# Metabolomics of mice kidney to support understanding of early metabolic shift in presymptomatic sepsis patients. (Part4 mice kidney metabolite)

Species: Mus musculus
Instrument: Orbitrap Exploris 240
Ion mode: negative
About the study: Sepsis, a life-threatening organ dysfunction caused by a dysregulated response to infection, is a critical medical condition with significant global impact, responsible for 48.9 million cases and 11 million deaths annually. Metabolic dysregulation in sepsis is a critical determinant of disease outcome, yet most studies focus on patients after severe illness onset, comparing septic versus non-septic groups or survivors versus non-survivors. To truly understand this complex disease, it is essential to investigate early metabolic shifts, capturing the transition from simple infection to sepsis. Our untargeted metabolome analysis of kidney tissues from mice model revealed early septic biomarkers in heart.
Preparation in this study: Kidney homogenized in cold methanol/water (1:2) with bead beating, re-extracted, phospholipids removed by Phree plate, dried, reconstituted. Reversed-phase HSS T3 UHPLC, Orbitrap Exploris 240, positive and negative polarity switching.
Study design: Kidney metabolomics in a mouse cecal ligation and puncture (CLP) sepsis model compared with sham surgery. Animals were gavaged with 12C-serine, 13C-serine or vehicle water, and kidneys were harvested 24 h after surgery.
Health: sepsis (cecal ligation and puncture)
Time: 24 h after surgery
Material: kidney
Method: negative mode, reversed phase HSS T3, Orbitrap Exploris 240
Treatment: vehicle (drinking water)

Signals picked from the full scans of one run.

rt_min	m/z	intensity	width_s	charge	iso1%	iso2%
5.37	145.051	2.6e5	3	-	-	-
5.37	532.264	2.6e5	3	-	-	-
5.37	578.270	1.4e5	3	-	-	-
5.37	255.900	1.3e5	3	-	-	-
5.37	265.929	9.9e4	3	-	-	-
5.37	780.402	9.7e4	3	-	-	-
5.37	468.294	8.9e4	3	-	-	-
5.37	257.897	8.1e4	3	-	-	-
5.37	87.045	8.0e4	3	-	-	-
5.38	482.174	2.9e5	3	-	-	-
5.38	521.248	1.8e5	3	-	-	-
5.38	419.179	1.4e5	3	-	-	-
5.38	511.219	1.3e5	3	-	-	-
5.38	316.151	1.2e5	4	-	-	-
5.38	387.225	8.7e4	3	-	-	-
5.38	478.161	8.5e4	2	-	-	-
5.38	538.238	7.0e4	3	-	-	-
5.38	589.236	6.8e4	3	-	-	-
5.39	162.839	4.8e5	26	1	3	-
5.39	380.082	4.2e5	3	1	16	-
5.39	276.981	4.0e5	3	-	-	-
5.39	312.095	3.9e5	3	1	12	-
5.39	312.958	3.6e5	3	-	-	-
5.39	287.010	3.3e5	3	-	-	-
5.39	314.955	2.5e5	3	-	-	-
5.39	302.066	1.9e5	3	-	-	-
5.39	390.954	1.8e5	3	-	-	-
5.39	313.966	1.5e5	3	-	-	-
5.39	304.062	1.3e5	3	-	-	-
5.39	301.131	1.3e5	3	1	18	-
5.39	278.978	1.3e5	3	-	-	-
5.39	459.930	1.3e5	3	1	49	58
5.39	392.951	1.3e5	3	-	-	-
5.39	322.987	1.2e5	3	-	-	-
5.39	242.012	1.1e5	3	-	-	-
5.39	266.090	1.0e5	3	-	-	-
5.39	277.989	1.0e5	3	-	-	-
5.39	348.934	9.8e4	3	-	-	-
5.39	400.983	9.6e4	3	-	-	-
5.39	411.012	9.4e4	3	-	-	-
5.39	302.086	8.8e4	3	-	-	-
5.39	536.787	8.6e4	3	-	-	-
5.39	315.963	8.1e4	3	-	-	-
5.39	469.959	7.0e4	3	-	-	-
5.39	350.931	6.7e4	3	-	-	-
5.39	479.988	6.6e4	3	-	-	-
5.40	236.060	1.4e5	3	-	-	-
5.40	845.401	1.2e5	3	-	-	-
5.40	373.221	9.2e4	3	-	-	-
5.41	397.061	2.0e5	3	-	-	-
5.41	183.848	1.9e5	26	-	-	-
5.41	395.157	1.2e5	3	-	-	-
5.41	371.071	8.6e4	3	-	-	-
5.42	181.037	1.6e5	3	-	-	-
5.43	160.842	4.8e5	26	-	-	-
5.43	288.989	4.7e5	3	-	-	-
5.43	278.960	4.6e5	3	-	-	-
5.43	74.025	2.9e5	3	-	-	-
5.43	314.937	2.6e5	3	-	-	-
5.43	233.963	2.6e5	3	-	-	-
5.43	269.940	2.4e5	3	-	-	-
5.43	389.984	2.1e5	3	-	-	-
5.43	306.905	2.1e5	3	-	-	-
5.43	268.932	2.1e5	3	-	-	-
5.43	243.991	2.0e5	3	-	-	-
5.43	304.908	1.7e5	3	-	-	-
5.43	164.836	1.7e5	26	-	-	-
5.43	316.934	1.6e5	3	-	-	-
5.43	271.937	1.5e5	3	-	-	-
5.43	324.966	1.5e5	3	-	-	-
5.43	280.957	1.3e5	3	-	-	-
5.43	391.982	1.2e5	5	-	-	-
5.43	400.013	1.2e5	3	-	-	-
5.43	278.046	1.2e5	3	-	-	-
5.43	306.041	1.1e5	3	-	-	-
5.43	270.929	1.0e5	3	-	-	-
5.43	387.189	1.0e5	3	-	-	-
5.43	410.042	9.3e4	3	-	-	-
5.43	275.010	8.7e4	3	-	-	-
5.43	235.960	8.4e4	3	-	-	-
5.43	189.858	8.2e4	26	-	-	-
5.44	233.097	2.0e5	3	-	-	-
5.44	357.961	1.8e5	3	-	-	-
5.44	581.269	1.6e5	3	1	31	-
5.44	745.374	1.2e5	3	-	-	-
5.44	359.958	1.1e5	3	-	-	-
5.44	321.985	1.0e5	3	-	-	-
5.45	389.187	8.1e4	3	-	-	-
5.45	296.100	7.9e4	3	-	-	-
5.45	231.871	7.4e4	8	-	-	-
5.45	168.836	7.1e4	26	-	-	-
5.47	239.903	1.4e5	26	-	-	-
5.47	336.157	1.2e5	3	1	21	-
5.47	185.845	1.1e5	26	-	-	-
5.47	443.262	9.2e4	3	-	-	-
5.47	326.830	6.6e4	25	-	-	-
5.48	215.869	5.2e5	7	-	-	-
5.48	125.873	5.0e5	7	-	-	-
5.48	217.866	3.3e5	7	-	-	-
5.48	127.870	3.2e5	7	-	-	-
